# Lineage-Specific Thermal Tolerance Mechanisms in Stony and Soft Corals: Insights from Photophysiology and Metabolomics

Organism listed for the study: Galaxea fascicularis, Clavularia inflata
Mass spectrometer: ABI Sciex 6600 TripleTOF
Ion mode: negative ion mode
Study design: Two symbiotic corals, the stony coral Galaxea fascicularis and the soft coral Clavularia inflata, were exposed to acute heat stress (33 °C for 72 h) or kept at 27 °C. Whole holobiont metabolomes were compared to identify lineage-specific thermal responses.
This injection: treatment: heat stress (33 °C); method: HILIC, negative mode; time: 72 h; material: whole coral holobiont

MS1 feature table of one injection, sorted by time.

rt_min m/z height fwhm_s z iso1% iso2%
0.24 248.9739 1.1e6 23 - - -
0.38 217.0026 7.9e4 20 - - -
0.39 666.0591 2.2e6 3 1 46 15
0.39 664.0640 1.1e5 3 1 45 -
0.41 575.4320 5.0e5 3 1 36 -
0.41 692.1201 1.4e5 3 1 49 16
0.41 209.9486 1.2e5 26 - - -
0.41 230.9960 8.5e4 2 1 9 6
0.41 561.4077 7.6e4 3 1 21 -
0.42 547.4029 1.9e6 3 1 32 11
0.42 591.4274 1.3e6 3 1 37 -
0.42 563.3972 8.5e5 3 1 34 -
0.42 519.3709 8.4e5 3 1 33 11
0.42 635.4542 6.3e5 3 1 39 -
0.42 619.4551 3.2e5 2 - - -
0.42 589.4115 2.6e5 3 1 38 -
0.42 545.3856 2.4e5 3 1 34 -
0.42 573.4161 1.8e5 3 1 35 -
0.42 663.4833 1.7e5 3 1 40 -
0.42 617.4410 1.4e5 3 1 37 -
0.42 633.4391 1.3e5 4 1 40 -
0.42 661.4682 7.1e4 3 1 43 -
0.42 533.3854 4.0e4 3 1 29 -
0.42 649.4714 4.0e4 3 1 26 -
0.43 298.0019 5.0e4 4 1 14 7
0.43 707.5096 4.7e4 3 1 39 -
0.44 293.1789 4.0e5 4 1 16 6
0.44 679.4789 1.5e5 4 1 41 14
0.45 593.4237 1.0e6 4 1 38 13
0.45 265.1479 9.4e5 4 1 13 6
0.45 607.4353 6.5e5 3 1 39 -
0.45 621.4525 3.1e5 4 1 41 -
0.45 309.1731 1.3e5 5 - - -
0.45 651.4456 1.3e5 4 1 42 -
0.46 579.4078 1.2e6 4 1 37 12
0.46 565.3925 8.0e5 4 1 37 12
0.46 223.1006 9.0e4 4 1 11 7
0.46 577.3918 8.9e4 4 1 39 -
0.46 723.5055 4.8e4 4 1 41 16
0.47 551.3755 1.5e5 4 1 37 12
0.49 339.2001 7.3e5 4 1 21 7
0.49 380.7128 3.6e4 4 - - -
0.50 311.1695 1.7e6 3 1 17 6
0.50 325.1838 1.5e6 3 1 19 6
0.50 126.9048 4.1e5 6 - - -
0.50 337.1837 3.6e4 3 1 18 -
0.51 281.1432 7.4e5 3 1 13 8
0.51 297.1536 5.5e5 3 1 18 6
0.51 623.4349 3.7e5 3 1 42 16
0.51 557.4230 2.0e5 3 1 38 14
0.51 637.4483 1.9e5 3 1 41 -
0.51 529.3918 1.9e5 3 1 37 13
0.51 635.4381 7.6e4 3 - - -
0.51 369.1941 6.8e4 5 - - -
0.51 287.0959 4.9e4 3 - - -
0.51 555.4064 4.6e4 3 1 33 -
0.51 585.4523 3.8e4 3 1 37 -
0.53 609.4187 4.8e5 3 1 41 16
0.53 595.4042 3.6e5 3 1 39 13
0.53 693.4743 3.2e5 3 - - -
0.53 631.4356 2.5e5 3 - - -
0.53 699.5183 2.2e5 3 1 48 -
0.53 209.9489 1.7e5 4 1 14 15
0.53 719.4884 1.7e5 3 1 49 -
0.53 647.4854 1.6e5 3 1 34 -
0.53 671.4854 1.4e5 3 - - -
0.53 606.4231 1.2e5 3 - - -
0.53 673.5013 1.2e5 3 1 47 -
0.53 697.5023 1.2e5 3 1 44 -
0.53 695.4829 1.1e5 2 - - -
0.53 273.1857 1.1e5 3 - - -
0.53 745.5043 1.1e5 3 1 50 -
0.53 275.2004 1.0e5 3 - - -
0.53 301.2171 1.0e5 3 - - -
0.53 675.5143 9.5e4 3 1 48 -
0.53 779.5955 8.9e4 2 - - -
0.53 659.5212 8.8e4 3 - - -
0.53 645.4688 8.1e4 3 1 44 -
0.53 701.5308 7.8e4 3 1 49 -
0.53 721.4981 7.0e4 2 - - -
0.53 649.4982 6.9e4 2 1 38 -
0.53 251.0960 6.7e4 3 - - -
0.53 323.1668 6.1e4 3 - - -
0.53 691.4579 6.1e4 3 - - -
0.53 625.5004 6.0e4 3 - - -
0.53 725.5339 5.8e4 3 - - -
0.53 657.4493 5.5e4 2 - - -
0.53 687.5537 5.4e4 3 - - -
0.53 661.5370 5.4e4 3 - - -
0.53 645.4161 5.3e4 3 - - -
0.53 582.3913 5.2e4 3 - - -
0.53 583.4342 5.0e4 3 1 25 -
0.53 703.5488 4.9e4 3 - - -
0.53 731.5811 4.8e4 3 1 43 -
0.53 685.5388 4.6e4 3 - - -
0.53 727.5482 4.0e4 3 - - -
0.53 677.5324 3.9e4 3 - - -
0.54 461.3617 1.8e5 3 - - -
0.54 205.9361 6.2e4 4 1 14 19
0.54 1078.5630 5.6e4 3 1 81 -
0.54 795.5905 5.1e4 3 - - -
0.54 413.2207 4.6e4 3 - - -
0.54 445.3664 4.6e4 3 - - -
0.55 951.5444 1.2e7 3 1 69 36
0.55 950.5134 3.4e6 3 - - -
0.55 956.5307 5.5e5 3 1 42 13
0.55 948.5091 6.4e4 3 1 96 -
0.56 927.5042 5.8e5 3 1 75 75
0.56 688.5165 3.2e5 3 1 37 -
0.56 981.5168 2.9e5 3 1 74 -
0.56 909.5352 2.1e5 3 1 65 34
0.56 987.5135 1.1e5 3 1 70 -
0.56 80.9654 6.4e4 3 - - -
0.56 206.0125 6.3e4 3 - - -
0.56 1034.5533 4.0e4 3 - - -
0.57 629.3484 2.6e6 3 1 46 11
0.57 666.4763 1.4e6 3 1 45 -
0.57 689.3691 1.1e6 3 1 44 13
0.57 611.3366 6.4e5 3 1 42 -
0.57 632.4548 4.9e5 3 1 42 -
0.57 551.3152 4.7e5 2 1 39 -
0.57 660.4872 4.7e5 3 1 40 -
0.57 694.5067 4.1e5 3 1 44 20
0.57 967.5364 3.6e5 3 1 64 -
0.57 965.5238 3.5e5 3 1 81 -
0.57 678.6023 2.6e5 2 - - -
0.57 692.6169 2.5e5 3 - - -
0.57 937.5328 2.3e5 3 1 90 52
0.57 692.4916 2.3e5 3 1 51 -
0.57 664.5857 1.5e5 2 - - -
0.57 686.5009 1.3e5 3 1 40 -
0.57 303.1995 1.2e5 4 1 18 -
0.57 611.4981 1.1e5 3 - - -
0.57 665.3232 8.0e4 3 - - -
0.57 1025.5137 7.9e4 3 1 67 39
0.57 813.6018 7.6e4 4 1 51 -
0.57 217.0026 7.2e4 5 - - -
0.57 699.4434 5.7e4 3 - - -
0.57 780.5539 5.2e4 3 1 55 -
0.57 997.5453 4.9e4 5 - - -
0.57 681.5779 4.6e4 2 - - -
0.57 714.5291 4.2e4 3 - - -
0.57 907.5193 4.2e4 3 - - -
0.58 594.5109 5.9e6 3 1 41 14
0.58 417.3226 4.4e6 3 1 24 -
0.58 534.4886 2.1e6 3 1 38 -
0.58 672.5231 1.5e6 3 - - -
0.58 461.2901 1.4e6 3 1 30 -
0.58 608.5246 8.8e5 3 1 44 -
0.58 570.4645 8.1e5 3 1 40 45
0.58 597.4862 8.0e5 3 1 45 12
0.58 275.1690 5.9e5 3 1 16 -
0.58 465.3214 5.7e5 3 1 31 -
0.58 604.4241 4.8e5 3 - - -
0.58 355.1941 4.3e5 3 1 23 -
0.58 548.5039 2.9e5 3 - - -
0.58 640.4600 2.4e5 3 1 46 -
0.58 664.4604 2.1e5 3 1 42 -
0.58 645.3424 1.7e5 3 1 46 -
0.58 569.3259 1.7e5 3 - - -
0.58 584.4805 1.7e5 3 - - -
0.58 197.1177 1.3e5 3 - - -
0.58 280.2643 1.2e5 3 - - -
0.58 543.2949 1.1e5 3 - - -
0.58 661.3375 1.0e5 3 - - -
0.58 638.4444 8.9e4 3 1 45 -
0.58 439.3042 8.8e4 2 - - -
0.58 705.3621 6.4e4 3 - - -
0.58 675.3484 6.4e4 3 - - -
0.58 654.4388 4.4e4 5 - - -
0.58 720.5205 4.2e4 3 1 59 -
0.58 970.5389 3.9e4 3 - - -
0.58 643.3282 3.8e4 3 - - -
0.58 811.5878 3.8e4 3 1 57 -
0.59 644.4933 8.0e6 3 1 38 13
0.59 389.2915 2.3e6 3 1 25 -
0.59 327.1644 1.7e6 2 1 19 -
0.59 341.1796 1.3e6 3 1 21 -
0.59 642.4763 1.2e6 3 1 42 -
0.59 670.5080 1.0e6 3 - - -
0.59 614.4452 9.8e5 3 1 40 -
0.59 273.1860 3.9e5 3 1 20 -
0.59 347.2226 3.8e5 3 - - -
0.59 409.2586 3.2e5 3 - - -
0.59 612.4278 2.0e5 3 - - -
0.59 284.2670 2.0e5 5 - - -
0.59 415.2486 1.9e5 3 1 25 -
0.59 600.4286 1.9e5 3 - - -
0.59 657.4958 4.2e4 3 - - -
0.60 676.4813 2.6e5 4 - - -
0.60 61.9887 1.0e5 9 - - -
0.60 574.4785 8.7e4 3 - - -
0.60 704.5138 5.9e4 2 - - -
0.60 678.4774 5.2e4 3 - - -
0.61 376.1518 5.0e6 3 1 21 3
0.61 251.1045 2.1e6 3 1 13 -
0.61 126.0560 3.9e5 3 - - -
0.61 313.1479 3.1e5 2 - - -
0.61 445.1848 2.3e5 2 1 26 -
0.61 648.4525 1.8e5 3 - - -
